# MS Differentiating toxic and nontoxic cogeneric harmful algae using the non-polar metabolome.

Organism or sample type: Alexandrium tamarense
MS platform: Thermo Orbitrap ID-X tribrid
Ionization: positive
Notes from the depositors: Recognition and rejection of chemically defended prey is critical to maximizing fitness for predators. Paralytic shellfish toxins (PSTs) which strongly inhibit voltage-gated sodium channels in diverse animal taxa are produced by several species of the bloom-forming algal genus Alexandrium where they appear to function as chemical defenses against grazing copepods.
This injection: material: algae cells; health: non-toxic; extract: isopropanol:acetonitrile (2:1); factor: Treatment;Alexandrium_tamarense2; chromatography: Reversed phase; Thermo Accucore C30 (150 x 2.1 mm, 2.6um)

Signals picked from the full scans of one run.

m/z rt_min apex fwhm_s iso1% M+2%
932.770 7.44 8.2e5 5 71 -
1818.384 7.44 7.1e5 3 167 69
948.765 7.44 7.1e5 4 - -
1712.385 7.44 6.4e5 10 - -
712.645 7.45 4.0e6 4 47 10
938.781 7.45 3.6e6 6 62 -
945.694 7.45 3.1e6 5 89 30
776.677 7.45 2.7e6 4 66 -
1813.428 7.45 2.6e6 3 133 86
1787.412 7.45 2.1e6 3 118 -
173.449 7.45 1.4e6 4 - -
1863.444 7.45 7.8e5 5 127 102
945.775 7.45 7.7e5 2 - -
928.739 7.46 4.1e6 5 88 23
972.801 7.46 2.7e6 4 56 -
896.770 7.46 1.8e6 6 49 -
1762.401 7.46 1.1e6 3 - -
1838.432 7.46 1.1e6 3 94 -
1494.077 7.46 8.2e5 2 - -
796.739 7.46 6.3e5 3 - -
826.692 7.46 4.4e6 4 60 15
866.781 7.46 3.0e6 4 40 -
958.786 7.46 2.7e6 4 74 -
892.796 7.46 2.7e6 4 61 24
969.774 7.46 2.1e6 4 - -
950.760 7.46 9.9e5 3 64 -
1377.383 7.46 9.5e5 3 105 82
1812.416 7.46 8.7e5 3 - -
1038.839 7.46 7.7e5 6 - -
876.708 7.47 1.2e6 3 - -
1450.177 7.47 6.8e5 3 58 -
1068.801 7.48 5.1e6 4 98 35
1018.786 7.48 3.8e6 4 79 28
1544.093 7.48 2.4e6 4 80 51
810.697 7.48 1.3e6 4 55 -
822.755 7.48 1.0e6 4 - -
786.734 7.49 3.9e6 4 66 15
898.786 7.49 2.8e6 5 - -
899.790 7.49 2.8e6 3 19 -
1430.999 7.49 2.3e6 4 105 67
1076.864 7.49 2.1e6 3 96 34
808.739 7.49 1.6e6 4 52 -
1020.880 7.49 1.4e6 3 50 -
788.656 7.49 1.1e6 4 47 -
836.713 7.49 1.0e6 3 - -
1409.939 7.49 8.4e5 3 108 -
815.547 7.49 7.9e5 4 71 -
764.677 7.50 3.7e6 3 52 -
1062.849 7.50 3.5e6 3 84 38
873.838 7.50 3.3e6 3 60 27
887.854 7.50 2.4e6 3 72 20
950.802 7.50 1.9e6 4 56 26
819.648 7.50 1.6e6 3 47 -
997.725 7.50 1.5e6 3 94 26
834.755 7.50 1.1e6 3 37 -
842.724 7.50 1.0e6 3 - -
843.727 7.50 9.8e5 3 - -
1021.805 7.50 9.7e5 2 - -
1034.896 7.50 9.3e5 3 48 -
957.795 7.50 8.0e5 8 - -
965.800 7.50 6.1e5 4 - -
940.797 7.51 1.5e6 4 80 -
479.392 7.51 1.3e6 14 - -
792.687 7.51 8.7e5 6 58 -
734.587 7.51 8.2e5 2 63 -
1106.838 7.51 7.0e5 8 107 -
1591.175 7.51 6.8e5 7 80 55
937.870 7.52 4.9e6 3 58 20
1418.046 7.52 6.0e5 2 - -
963.821 7.53 4.4e6 4 - -
976.833 7.53 3.6e6 4 75 27
897.695 7.53 1.9e6 4 - -
878.723 7.54 4.6e6 6 60 -
1444.062 7.54 2.0e6 4 105 78
1791.443 7.54 1.7e6 4 142 100
920.770 7.54 1.6e6 4 90 -
960.859 7.54 9.5e5 6 92 -
934.843 7.54 9.1e5 6 - -
1770.384 7.54 9.0e5 4 139 85
1796.399 7.54 6.9e5 4 107 -
890.781 7.55 3.9e6 4 55 -
895.749 7.55 2.6e6 4 - -
1765.429 7.55 2.4e6 4 149 -
1028.855 7.55 1.4e6 6 - -
922.786 7.55 1.0e6 3 - -
948.859 7.55 6.6e5 4 - -
864.766 7.56 3.7e6 4 71 -
1044.802 7.56 1.8e6 4 86 31
1815.444 7.56 1.6e6 4 152 -
1841.459 7.56 1.4e6 4 141 82
972.802 7.56 1.1e6 5 - -
814.669 7.56 7.2e5 2 - -
1470.077 7.57 2.3e6 4 84 50
945.775 7.57 1.7e6 4 - -
880.730 7.57 7.4e5 6 - -
839.754 7.57 6.8e5 6 - -
1694.353 7.57 6.6e5 4 158 92
1451.402 7.57 6.4e5 4 92 107
1424.391 7.57 5.1e6 4 131 -
904.739 7.57 4.8e6 4 48 21
818.724 7.57 4.1e6 4 54 16
1689.397 7.57 2.7e6 3 139 78
1563.351 7.57 2.0e6 3 105 63
848.734 7.57 1.8e6 4 47 -
1739.413 7.57 1.7e6 4 134 93
1715.412 7.57 1.6e6 8 137 -
980.770 7.57 1.5e6 5 90 -
846.755 7.57 1.4e6 4 79 -
918.812 7.57 7.8e5 6 57 -
1721.372 7.57 6.6e5 5 70 -
1613.366 7.58 3.2e6 3 122 65
1663.382 7.58 1.9e6 3 130 86
1639.379 7.58 1.9e6 3 95 -
1668.337 7.58 9.6e5 2 77 77
931.758 7.58 9.5e5 10 - -
1587.350 7.58 8.1e5 3 107 -
1713.397 7.58 7.6e5 2 86 -
495.441 7.58 7.2e5 5 - -
772.660 7.58 6.5e5 3 - -
898.786 7.59 2.8e6 6 72 -
898.750 7.59 1.9e6 3 62 -
819.648 7.59 1.2e6 3 81 -
812.734 7.59 1.1e6 4 53 -
1618.321 7.59 9.4e5 3 133 62
897.773 7.59 8.5e5 5 - -
1744.368 7.59 7.3e5 2 71 77
1108.854 7.59 7.1e5 7 71 -
831.719 7.59 6.1e5 4 - -
884.771 7.60 4.4e6 4 59 -
868.739 7.60 3.6e6 2 84 21
802.692 7.60 2.9e6 3 53 19
954.754 7.60 2.7e6 7 66 29
726.661 7.60 1.7e6 4 38 -
1407.137 7.60 1.2e6 4 60 -
752.677 7.60 1.2e6 4 - -
1433.153 7.61 3.3e6 4 87 53
995.788 7.61 1.6e6 3 - -
828.708 7.62 2.2e6 9 58 18
753.680 7.62 1.2e6 4 - -
1520.093 7.62 1.1e6 4 - -
871.737 7.62 8.6e5 3 - -
1767.443 7.63 2.5e6 5 125 -
1459.169 7.63 1.6e6 4 88 56
866.781 7.63 9.0e5 5 70 -
736.718 7.64 3.5e6 4 56 24
920.771 7.64 3.2e6 4 93 -
900.744 7.64 2.3e6 4 61 -
837.839 7.64 1.8e6 4 62 26
1742.432 7.64 1.6e6 6 - -
1489.216 7.64 1.2e6 4 110 63
1772.398 7.64 7.4e5 5 132 -
1515.231 7.64 7.1e5 5 128 92
934.787 7.64 6.9e5 3 54 -
915.811 7.64 6.1e5 6 - -
1052.864 7.65 4.2e6 4 92 33
973.725 7.65 2.9e6 4 59 -
823.823 7.65 2.7e6 4 64 16
1843.475 7.65 1.5e6 3 142 -
948.801 7.65 1.5e6 4 94 -
1867.476 7.65 1.1e6 3 157 -
998.817 7.65 9.8e5 3 75 -
1070.817 7.66 4.9e6 4 102 41
1455.033 7.66 3.3e6 4 108 68
1817.460 7.66 2.5e6 3 139 93
996.802 7.66 2.0e6 3 - -
1458.077 7.66 1.7e6 4 70 38
1496.093 7.66 1.7e6 3 108 39
1893.492 7.66 1.1e6 3 124 106
1822.416 7.66 8.5e5 3 93 -
1481.049 7.66 7.0e5 3 88 -
1020.802 7.67 1.8e6 4 - -
878.724 7.67 1.7e6 3 49 -
1132.854 7.67 1.7e6 7 - -
848.771 7.67 9.1e5 3 49 -
1484.093 7.67 8.3e5 4 138 64
934.808 7.67 6.6e5 3 - -
1120.833 7.68 1.9e6 3 81 23
772.649 7.68 1.3e6 4 75 -
930.755 7.68 1.1e6 12 - -
910.807 7.68 1.0e6 4 49 -
812.713 7.68 7.1e5 3 - -
1498.410 7.68 4.1e6 4 140 -
847.679 7.68 3.2e6 6 62 14
854.723 7.68 2.4e6 10 72 20
778.692 7.68 2.2e6 4 45 25
875.854 7.68 9.1e5 3 - -
1525.420 7.68 5.9e5 2 130 -
821.663 7.69 4.6e6 3 58 -
845.733 7.69 3.0e6 7 19 -
1641.397 7.69 2.0e6 6 - -
1615.382 7.69 1.7e6 3 125 -
1693.426 7.69 1.7e6 9 - -
1643.406 7.69 1.4e6 9 - -
1133.857 7.69 1.1e6 8 - -
1546.108 7.69 9.1e5 4 124 55
874.749 7.69 6.5e5 3 - -
846.735 7.69 6.3e5 3 - -
1647.356 7.69 6.3e5 3 - -
1572.124 7.70 2.9e6 3 107 55
1667.412 7.70 2.6e6 4 131 68
